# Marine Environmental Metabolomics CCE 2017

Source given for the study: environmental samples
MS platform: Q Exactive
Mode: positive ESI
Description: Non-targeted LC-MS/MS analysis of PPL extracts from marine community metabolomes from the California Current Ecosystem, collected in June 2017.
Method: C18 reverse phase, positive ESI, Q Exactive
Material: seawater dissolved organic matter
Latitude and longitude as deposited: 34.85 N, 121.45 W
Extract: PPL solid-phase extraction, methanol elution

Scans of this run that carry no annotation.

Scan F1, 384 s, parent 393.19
119.0856:417 227.1070:459 241.1230:524 255.1022:430 255.1386:442 269.1174:551 283.1326:439 287.1277:603 297.1117:417 297.1478:427 301.1425:477 315.1225:679 315.1587:600 329.1386:433 329.1748:539 333.1338:431 347.1495:540 357.1700:585 361.1266:524 375.1431:639 375.1812:734 393.1929:999

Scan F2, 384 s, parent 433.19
95.0492:116 107.0859:116 161.0962:120 185.0967:116 253.1229:118 255.1379:115 267.1378:167 281.1166:119 281.1536:127 309.1484:142 327.1230:114 327.1583:127 337.1432:133 351.1592:125 355.1550:148 369.1697:148 373.1664:126 387.1822:130 397.1632:124 401.1634:144 415.1764:227 433.1889:999

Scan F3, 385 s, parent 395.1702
173.0966:182 197.0967:188 211.1119:182 215.1069:223 229.1225:257 257.1168:248 271.1327:313 275.1280:219 285.1479:193 289.1433:279 299.1276:290 303.1227:215 313.1435:193 317.1387:460 331.1541:329 335.1486:209 345.1337:259 349.1646:234 359.1482:283 363.1454:298 377.1592:389 395.1697:999

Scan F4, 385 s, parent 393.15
183.1169:131 213.0919:124 213.1277:130 227.1070:156 241.1225:162 255.1021:151 255.1376:165 269.1179:156 287.1279:125 297.1486:148 311.1640:129 315.1224:194 315.1595:139 329.1389:172 329.1755:194 333.1337:141 347.1496:126 357.1703:130 361.1292:140 375.1434:189 375.1826:187 393.1534:999

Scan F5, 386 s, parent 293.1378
105.0700:149 119.0856:155 145.1014:205 159.0809:174 159.1171:259 173.0964:277 187.0752:166 187.1118:310 191.1064:154 201.0910:192 201.1270:173 205.1222:213 215.1071:320 219.1014:169 219.1373:152 229.1227:190 233.1167:383 247.1325:275 261.1134:208 275.1281:346 275.1640:239 293.1373:999

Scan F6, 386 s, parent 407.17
213.1272:122 227.1068:135 241.1226:185 255.1385:172 269.1172:163 283.1329:216 287.1278:129 297.1483:155 301.1432:184 311.1275:180 315.1245:132 315.1587:150 329.1389:258 343.1550:169 347.1509:135 357.1340:162 361.1654:179 371.1445:124 375.1462:186 389.1596:286 389.2002:169 407.1693:999

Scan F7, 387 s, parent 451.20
83.0493:667 107.0854:625 189.0912:581 225.1280:610 241.1232:591 253.1230:821 267.1406:667 271.1326:663 281.1169:610 295.1324:741 299.1274:586 313.1432:699 327.1596:718 341.1399:581 345.1342:604 355.1548:999 373.1240:620 373.1689:799 387.1859:698 401.1639:645 433.1907:946 447.3481:637

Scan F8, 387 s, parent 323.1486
119.0857:267 157.1013:336 159.1172:259 171.1169:266 175.1118:291 185.0966:297 189.0907:285 199.1120:305 203.1067:420 217.1225:431 231.1023:320 231.1384:350 245.1171:556 259.1325:405 263.1279:427 273.1124:254 277.1434:344 287.1640:244 291.1249:262 305.1380:500 305.1745:443 323.1480:999

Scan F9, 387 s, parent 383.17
171.1168:463 173.0967:439 199.1119:452 203.1069:524 217.1226:545 227.1077:542 231.1019:461 241.1233:469 245.1172:801 259.1329:633 273.1122:579 273.1483:442 277.1415:440 287.1277:869 291.1225:554 305.1380:873 319.1542:443 333.1333:645 347.1489:455 351.1442:538 365.1584:585 383.1704:999

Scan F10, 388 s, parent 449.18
135.0802:84 157.1018:102 187.1122:74 225.1281:75 255.1382:75 265.1223:72 283.1334:94 297.1487:83 311.1268:86 329.1391:73 339.1233:79 343.1552:88 353.1403:79 357.1700:76 371.1492:125 385.1619:99 403.1742:81 413.1524:93 417.1553:118 431.1641:144 447.3485:101 449.1844:999

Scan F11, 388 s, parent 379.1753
157.1014:259 199.1120:260 213.1276:299 227.1073:300 241.1222:392 245.1172:256 255.1383:430 269.1173:267 273.1124:281 273.1488:293 283.1326:283 287.1285:292 301.1073:251 301.1431:499 315.1591:477 319.1548:237 329.1383:285 333.1696:376 343.1548:358 347.1515:311 361.1653:579 379.1759:999

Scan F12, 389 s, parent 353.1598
145.1012:213 159.1171:237 173.0964:328 187.1121:297 191.1068:207 215.1067:350 229.1222:390 233.1171:262 243.1015:242 243.1380:216 247.1324:314 257.1171:331 261.1113:275 261.1483:208 275.1278:469 289.1433:330 293.1386:266 303.1223:276 307.1536:247 321.1340:266 335.1490:419 353.1582:999

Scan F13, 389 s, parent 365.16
157.1015:194 171.1167:207 199.1119:186 213.0916:176 213.1275:210 217.1227:183 227.1073:200 241.1227:271 245.1171:225 259.1327:217 269.1173:216 273.1488:191 287.1278:356 301.1439:289 301.1794:192 305.1382:220 319.1543:249 329.1381:199 333.1353:229 347.1491:443 347.1863:227 365.1593:999

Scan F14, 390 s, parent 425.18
107.0856:558 157.1008:607 199.1119:551 227.1062:642 241.1227:941 259.1328:558 269.1174:711 283.1326:583 287.1274:727 301.1427:843 305.1381:555 315.1219:733 315.1588:567 329.1383:944 333.1333:680 347.1496:999 361.1676:584 375.1429:876 389.1555:703 393.1568:668 407.1699:692 425.1816:569

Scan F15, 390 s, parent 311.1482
83.0494:152 97.0649:114 109.0650:55 125.0599:72 137.0598:76 145.1013:53 159.1172:79 169.1013:85 173.0963:99 177.1277:70 187.1119:205 191.1068:140 205.1226:462 215.1072:200 233.1175:824 247.1330:82 251.1274:97 261.1124:120 265.1435:999 279.1217:77 293.1376:60 311.1476:326

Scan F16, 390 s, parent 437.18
107.0858:148 173.0964:154 225.1276:143 253.1242:171 267.1373:155 281.1167:160 285.1124:150 285.1483:170 295.1328:169 299.1276:209 313.1431:236 317.1386:144 327.1227:180 327.1596:154 341.1396:228 345.1341:196 359.1499:220 373.1667:194 387.1434:197 405.1593:198 419.1663:240 437.1857:999

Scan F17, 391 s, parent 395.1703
171.1170:191 173.0964:199 211.1125:190 215.1070:273 229.1221:248 239.1073:213 243.1016:191 243.1383:257 257.1173:266 271.1331:373 275.1281:203 289.1436:261 299.1279:350 317.1388:462 331.1542:343 335.1498:263 345.1344:277 349.1656:222 359.1490:243 363.1464:291 377.1587:352 395.1694:999

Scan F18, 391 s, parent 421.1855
119.0860:142 157.1008:139 211.1114:150 223.1134:139 227.1064:187 269.1508:160 283.1325:208 297.1484:244 311.1278:150 315.1595:162 325.1436:213 329.1419:144 329.1729:163 343.1549:307 357.1704:201 371.1515:154 375.1827:168 385.1642:175 389.1137:154 389.1663:182 403.1773:356 421.1889:999

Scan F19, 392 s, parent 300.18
97.0649:38 107.0856:73 111.0805:40 113.0598:91 113.0962:72 123.0805:52 125.0963:55 129.0546:40 139.0390:39 153.0912:41 155.1068:262 163.1118:36 165.0912:40 181.0861:199 181.1222:98 205.1224:60 207.1018:87 223.1332:358 225.1124:247 247.1328:57 265.1434:364 283.1538:999

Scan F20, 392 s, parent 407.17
157.1015:110 227.1076:127 241.1224:148 255.1383:164 269.1169:140 269.1503:116 283.1317:152 297.1474:122 301.1427:144 311.1270:131 315.1584:157 329.1376:215 343.1542:147 343.1913:120 347.1492:162 357.1325:111 361.1649:150 371.1906:117 375.1458:176 389.1555:194 389.2801:241 407.1684:999

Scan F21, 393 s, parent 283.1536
107.0856:477 111.0806:239 113.0598:471 123.0806:227 125.0961:299 129.0547:219 135.0807:212 159.1170:216 163.0755:218 163.1119:277 177.1278:216 181.0861:999 181.1220:413 205.0862:217 205.1226:447 207.1017:310 209.0813:353 219.1382:226 223.1331:949 225.1123:490 265.1433:733 283.1542:428

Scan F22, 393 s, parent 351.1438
157.1013:154 159.1172:147 171.1168:146 199.1119:156 203.1066:151 213.0917:136 227.1068:138 231.1003:141 245.1168:215 245.1532:143 255.1379:142 259.0711:183 259.1328:156 273.1122:186 273.1483:180 287.1641:212 291.1227:178 305.1382:195 315.1585:147 333.1326:241 333.1699:275 351.1426:999

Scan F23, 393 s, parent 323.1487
119.0858:258 157.1013:262 159.1170:279 171.1171:332 173.1327:244 175.1123:225 185.0965:213 189.0914:219 199.1119:317 203.1065:352 217.1228:480 231.1017:270 231.1378:284 245.1174:528 259.1332:392 263.1284:320 277.1431:311 287.1640:208 291.1230:242 305.1376:456 305.1740:351 323.1479:999

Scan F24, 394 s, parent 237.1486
93.0700:59 105.0699:47 107.0855:68 119.0857:46 121.0649:55 121.1011:54 131.0857:55 133.1014:56 135.0806:99 149.0962:87 151.0756:45 159.0808:58 159.1171:233 163.0755:100 173.1327:52 177.0912:140 177.1269:100 181.0860:143 191.1068:95 219.1016:47 219.1381:124 237.1486:999

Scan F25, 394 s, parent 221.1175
83.0494:129 85.0286:372 105.0699:34 119.0857:44 133.1013:63 137.0602:34 137.0963:253 146.0727:30 147.0807:22 147.1171:21 161.0605:41 161.0963:999 163.0756:148 165.0549:516 175.1119:47 179.1069:25 189.0544:33 203.1068:525 221.1173:232

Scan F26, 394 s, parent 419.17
107.0856:66 109.0651:63 225.1285:67 253.1238:69 267.1383:98 281.1169:72 281.1537:84 295.1328:66 309.1478:63 313.1431:97 323.1281:65 327.1591:87 341.1406:89 341.1753:70 355.1545:82 355.1917:83 373.1628:86 383.1901:86 387.1450:82 401.1524:119 401.2056:120 419.1688:999

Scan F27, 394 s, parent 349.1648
157.1015:225 171.1167:156 173.0962:203 197.1326:168 201.0910:192 211.1124:199 215.1066:219 225.1279:241 229.1224:230 243.1378:336 257.1537:236 271.1326:329 285.1485:339 289.1068:161 289.1434:205 303.1586:380 313.1428:223 317.0978:264 317.1394:195 331.1541:478 331.1906:183 349.1647:999

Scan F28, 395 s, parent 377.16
157.1012:116 183.1170:122 199.1120:120 211.1126:127 225.1280:118 229.1230:121 239.1080:126 243.1384:151 253.1219:151 271.1331:215 285.1487:159 299.1277:209 299.1638:142 313.1425:200 313.1798:128 317.1395:176 331.1541:225 341.1401:120 345.1353:174 359.1490:284 359.1870:191 377.1586:999

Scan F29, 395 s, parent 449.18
109.0648:96 121.0650:82 135.0808:97 145.1012:99 159.0807:86 283.1335:95 293.1532:83 297.1497:83 311.1274:90 325.1429:106 339.1231:85 339.1600:100 343.1549:104 353.1379:119 367.1535:79 371.1464:109 385.2082:86 399.1433:87 403.1713:95 417.1570:152 431.1639:151 449.1846:999

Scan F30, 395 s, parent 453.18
135.0809:629 161.0961:672 173.0963:661 227.1067:644 241.1220:780 255.1030:700 269.1168:717 283.1323:645 287.1279:659 297.1114:858 315.1214:852 329.1384:698 339.1585:638 343.1237:650 343.1537:703 357.1333:785 375.1419:999 403.1310:694 417.1960:875 421.1440:658 435.1545:694 447.3467:795

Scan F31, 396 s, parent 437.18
109.0648:127 119.0858:121 211.1133:146 241.1238:136 253.1227:177 267.1384:119 271.1326:133 281.1523:178 295.1329:123 299.1279:170 313.1426:157 327.1220:147 327.1596:131 341.1394:169 359.1495:221 373.1657:181 377.1613:134 387.1414:150 391.1739:168 405.1574:235 419.1648:210 437.1855:999

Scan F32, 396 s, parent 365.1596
157.1015:204 185.0964:172 199.1117:190 213.1274:194 217.1230:181 227.1071:218 241.1229:180 245.1171:175 259.1330:211 269.1173:191 273.1139:158 287.1276:340 287.1635:167 301.1435:251 305.1387:196 315.1223:160 319.1544:265 329.1755:155 333.1353:207 347.1497:373 347.1865:238 365.1591:999

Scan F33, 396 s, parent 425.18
187.1114:500 213.0923:478 227.1074:525 229.1220:498 231.1011:539 241.1227:642 245.1170:519 259.1335:510 269.1185:665 273.1133:497 283.1336:583 287.1284:769 301.1440:601 315.1234:822 319.1561:503 329.1397:787 333.0415:999 333.1349:480 347.1510:846 375.1448:743 393.1573:563 407.1684:690

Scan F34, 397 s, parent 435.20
107.0856:157 119.0856:167 133.1016:162 171.1174:173 209.1330:144 227.1073:144 279.1370:148 297.1480:186 311.1272:194 311.1639:185 325.1438:184 329.1393:160 339.1596:222 357.1306:184 357.1725:247 371.1884:169 389.2024:149 399.1821:242 403.1322:280 417.1520:190 417.1994:280 435.2063:999

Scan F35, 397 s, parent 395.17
173.0965:211 215.1073:258 229.1224:261 243.1024:222 243.1381:222 253.1235:219 257.1178:314 271.1327:410 285.1122:228 285.1484:266 289.1436:266 299.1278:386 313.1428:228 317.1385:506 331.1542:342 335.1495:252 345.1335:253 349.1653:260 359.1479:262 363.1460:325 377.1592:442 395.1692:999

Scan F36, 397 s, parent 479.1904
81.0701:97 93.0701:90 95.0856:95 107.0857:97 123.0807:92 135.0805:125 145.1013:97 173.0965:95 187.1118:86 239.1073:89 253.1217:87 281.1183:107 295.1312:91 323.1274:113 341.1389:108 355.1540:98 383.1492:129 401.1584:120 447.1654:86 447.3496:117 461.1718:118 479.1897:999

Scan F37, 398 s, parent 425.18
159.0807:524 173.0964:659 199.1125:536 227.1072:520 241.1228:575 245.1181:525 255.1026:567 259.1330:525 269.1186:646 283.1344:562 287.1297:752 301.1455:830 315.1242:778 329.1400:999 333.0429:922 333.1317:511 347.1512:982 365.1624:540 375.1450:716 389.1588:518 393.1572:628 407.1702:712

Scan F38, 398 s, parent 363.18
157.1014:282 171.1171:266 211.1127:237 215.1073:235 229.1226:249 239.1435:278 243.1375:276 257.1180:290 257.1539:425 271.1332:303 271.1671:296 285.1123:311 285.1485:454 299.1640:522 303.1233:313 303.1590:256 317.1384:287 317.1750:465 327.1593:332 345.1330:282 345.1705:824 363.1808:999

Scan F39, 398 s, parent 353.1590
159.1168:134 171.1170:129 173.0963:122 187.1120:175 201.0911:143 215.1071:183 219.1020:135 229.1225:213 233.1174:166 243.1018:124 247.1328:157 257.1174:148 261.1101:118 275.1279:237 289.1438:179 293.1391:155 303.1227:159 307.1538:183 317.1385:130 321.1349:194 335.1485:211 353.1583:999

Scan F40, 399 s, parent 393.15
183.1173:107 227.1076:133 241.1228:117 255.1379:109 269.1178:125 269.1540:134 287.1276:121 297.1119:105 297.1484:136 301.1433:112 315.1223:180 315.1589:183 329.1384:127 329.1752:184 333.1334:126 347.1496:133 347.1872:119 357.1703:150 361.1252:156 375.1429:148 375.1810:266 393.1527:999

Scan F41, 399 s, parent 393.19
227.1076:394 241.1226:470 255.1028:418 255.1384:425 269.1186:421 269.1537:408 283.1329:415 287.1279:430 297.1485:460 301.1428:409 315.1221:450 315.1588:496 329.1381:370 329.1753:538 333.1337:378 343.1541:374 347.1480:348 357.1709:419 361.1252:447 375.1431:435 375.1814:810 393.1918:999

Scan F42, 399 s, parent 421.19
109.0651:180 185.0962:157 215.1064:201 223.1119:154 227.1064:186 241.1231:174 255.1384:209 269.1527:192 283.1334:190 297.1485:226 311.1280:199 315.1596:179 325.1436:204 343.1184:157 343.1552:267 357.1718:244 371.1513:221 375.1822:170 385.1632:224 389.1622:183 403.1759:345 421.1894:999

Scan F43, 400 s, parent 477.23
81.0702:999 93.0546:687 95.0493:522 99.0808:474 105.0702:525 109.0649:660 119.0857:571 123.0804:637 132.0444:964 133.1012:623 135.1018:594 159.0808:518 215.1073:529 227.1066:497 241.1232:526 293.1536:545 335.1639:501 339.1569:739 353.1763:624 445.1526:668 447.3466:638 459.2123:755

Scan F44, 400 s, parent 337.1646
145.1012:277 157.1015:297 159.1169:264 199.1120:272 203.1068:325 213.1276:318 217.1219:397 231.1015:295 231.1381:440 241.1225:265 245.1168:300 245.1540:327 259.1329:486 261.1247:293 273.1487:423 277.1092:269 277.1439:330 291.1593:387 301.1434:290 305.1399:274 319.1542:633 337.1637:999

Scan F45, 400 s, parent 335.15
145.1012:169 157.1014:188 171.1173:219 173.0963:225 183.1173:183 185.1328:172 187.1123:193 201.1277:197 215.1074:264 229.1225:323 243.1380:258 257.1165:215 257.1544:178 271.1330:221 271.1674:193 275.1289:221 289.1436:298 289.1797:184 299.1639:232 317.1385:354 317.1753:339 335.1480:999

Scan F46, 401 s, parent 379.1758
157.1014:210 173.0965:206 213.0919:226 213.1276:233 227.1080:263 231.1014:252 241.1229:333 245.1172:236 255.1381:349 259.1323:219 273.1486:300 283.1330:304 287.1282:206 301.1433:436 315.1589:356 319.1541:254 329.1392:315 333.1696:326 343.1545:282 347.1485:230 361.1655:519 379.1754:999

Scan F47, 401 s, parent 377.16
157.1013:102 161.0970:92 171.1167:115 211.1122:137 225.1277:121 229.1225:101 239.1069:125 243.1379:132 253.1231:135 271.1326:130 285.1488:140 299.1275:169 299.1639:114 313.1431:162 313.1797:97 317.1394:125 331.1540:172 331.1909:99 345.1351:121 359.1488:224 359.1873:150 377.1587:999

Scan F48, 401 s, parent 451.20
107.0858:713 119.0858:720 177.0913:648 267.1379:801 271.1333:715 285.1487:656 295.1325:745 309.1484:653 313.1428:818 327.1587:907 341.1389:726 355.1551:748 359.1493:646 369.1680:646 373.1662:916 387.1828:771 401.1635:722 405.1934:840 415.1728:660 419.1809:811 433.1880:999 447.3461:753

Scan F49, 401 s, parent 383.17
119.0855:232 173.0957:213 185.0960:255 199.1121:291 203.1071:267 217.1226:331 227.1077:288 231.1012:234 231.1382:213 245.1175:419 259.1331:395 273.1125:340 287.1278:487 291.1231:244 305.1379:417 315.1221:209 319.1546:250 333.1342:342 347.1488:242 351.1412:271 365.1590:327 383.1683:999

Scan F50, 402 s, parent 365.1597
157.1013:165 171.1171:183 199.1122:206 217.1227:176 227.1076:220 241.1227:206 245.1170:163 259.1327:242 269.1177:171 273.1123:155 273.1487:176 287.1277:249 301.1433:215 301.1794:162 305.1382:168 315.1222:160 319.1546:230 329.1747:158 333.1344:180 347.1489:288 347.1863:277 365.1588:999

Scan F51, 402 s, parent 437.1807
229.1230:115 239.1075:122 241.1221:116 243.1379:133 253.1232:131 267.1383:119 271.1328:133 281.1172:134 295.1322:120 299.1281:177 313.1433:171 327.1277:114 327.1596:112 331.1547:137 341.1388:156 341.1763:110 359.1496:219 387.1436:164 401.1528:121 405.1558:142 419.1672:215 437.1866:999

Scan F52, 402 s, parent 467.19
123.0804:147 133.1015:126 135.0805:130 227.1078:172 241.1227:135 255.1032:145 265.1228:128 283.1325:145 297.1489:145 311.1278:200 325.1435:127 343.1548:181 357.1346:143 361.1658:141 371.1490:158 375.1447:149 389.1596:188 431.1680:154 435.1687:195 447.3478:180 449.1815:164 467.1908:999

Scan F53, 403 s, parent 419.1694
119.0857:58 133.1013:59 187.1121:61 199.1121:59 253.1232:66 281.1175:71 281.1532:60 295.1334:70 299.1272:66 313.1430:85 323.1643:58 327.1595:78 341.1413:91 341.1762:80 355.1539:81 355.1935:74 359.1491:85 373.1621:65 387.1458:118 401.1505:131 401.2058:122 419.1686:999

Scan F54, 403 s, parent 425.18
109.0653:519 227.1075:685 231.1009:527 241.1221:688 255.1019:626 259.1331:596 269.1173:839 273.1126:542 283.1330:510 287.1281:641 301.1434:898 305.1385:648 315.1227:550 329.1390:999 333.1339:533 347.1496:920 361.1655:474 365.1622:494 375.1442:696 389.1552:565 393.1577:752 407.1670:634

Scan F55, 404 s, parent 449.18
83.0496:69 107.0861:68 109.0652:66 119.0852:75 135.0804:89 147.0803:76 157.1015:75 225.1281:71 283.1346:85 311.1292:67 321.0964:92 325.1457:71 339.1612:66 343.1564:81 353.1406:89 371.1465:78 399.1409:72 403.1715:80 417.1564:129 431.1715:96 447.3473:76 449.1816:999

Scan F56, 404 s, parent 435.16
109.0649:66 119.0855:63 161.0961:62 173.0957:65 197.0964:61 241.1230:78 279.1353:60 283.1307:60 311.1246:68 325.1408:62 339.1579:87 343.1517:71 357.1318:84 357.1729:82 371.1834:104 375.1434:64 389.1540:79 399.1819:65 403.1292:87 417.1383:72 417.1959:119 435.1590:999

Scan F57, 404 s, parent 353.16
145.1013:164 159.1170:158 173.0967:200 187.1120:218 201.0915:166 215.1069:274 229.1223:301 233.1171:219 243.1024:187 243.1387:160 247.1332:216 257.1159:211 261.1115:236 275.1267:384 289.1423:256 293.1369:216 303.1208:243 307.1543:210 317.1362:170 321.1317:217 335.1476:308 353.1567:999

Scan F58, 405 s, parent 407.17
171.1167:106 241.1225:123 255.1381:122 269.1172:123 283.1333:159 297.1481:114 301.1435:159 311.1270:154 311.1645:112 315.1236:110 315.1586:107 329.1383:215 343.1543:118 343.1917:109 347.1499:115 357.1342:138 361.1646:103 371.1886:104 375.1436:154 389.1570:219 389.2064:125 407.1690:999

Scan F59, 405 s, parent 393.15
119.0856:114 131.0859:118 213.1284:132 227.1074:150 241.1223:150 255.1016:120 255.1380:115 269.1174:135 269.1529:119 273.1130:116 287.1277:128 297.1480:167 301.1433:148 315.1219:172 315.1588:171 329.1747:145 343.1551:117 357.1702:115 361.1264:150 375.1429:159 375.1815:178 393.1527:999

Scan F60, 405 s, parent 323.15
119.0857:198 133.1013:224 145.1013:225 157.1015:288 159.1171:248 175.1120:212 185.0962:224 189.0910:263 199.1117:257 203.1066:408 217.1228:420 227.1070:216 231.1380:294 245.1172:463 249.1117:368 259.1327:306 263.1280:285 277.1435:292 291.1230:283 305.1378:412 305.1742:324 323.1476:999

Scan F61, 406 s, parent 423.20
171.1168:515 215.1067:540 229.1228:611 239.1080:667 243.1380:547 253.1240:534 267.1365:516 281.1514:517 285.1466:632 299.1254:566 299.1621:640 313.1410:625 317.1372:619 327.1575:802 345.1322:927 345.1685:795 363.1418:634 387.1846:588 391.1364:999 391.1835:593 405.1443:602 405.1989:526

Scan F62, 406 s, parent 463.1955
95.0491:121 107.0856:122 109.0649:154 119.0858:137 121.0648:131 173.0963:121 227.1067:132 283.1321:118 307.1313:130 311.1277:124 325.1433:164 339.1605:157 353.1381:122 367.1539:141 371.1497:132 385.1645:151 399.1794:144 427.1685:173 431.1713:128 445.1872:176 447.3474:144 463.2018:999

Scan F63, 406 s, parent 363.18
157.1014:221 171.1169:228 197.1336:241 229.1223:275 239.1429:224 243.1008:273 243.1383:270 257.1175:284 257.1537:374 267.1375:234 271.1330:314 271.1689:313 285.1122:243 285.1483:358 299.1637:446 303.1230:247 317.1385:234 317.1745:387 327.1590:313 345.1332:239 345.1700:672 363.1810:999
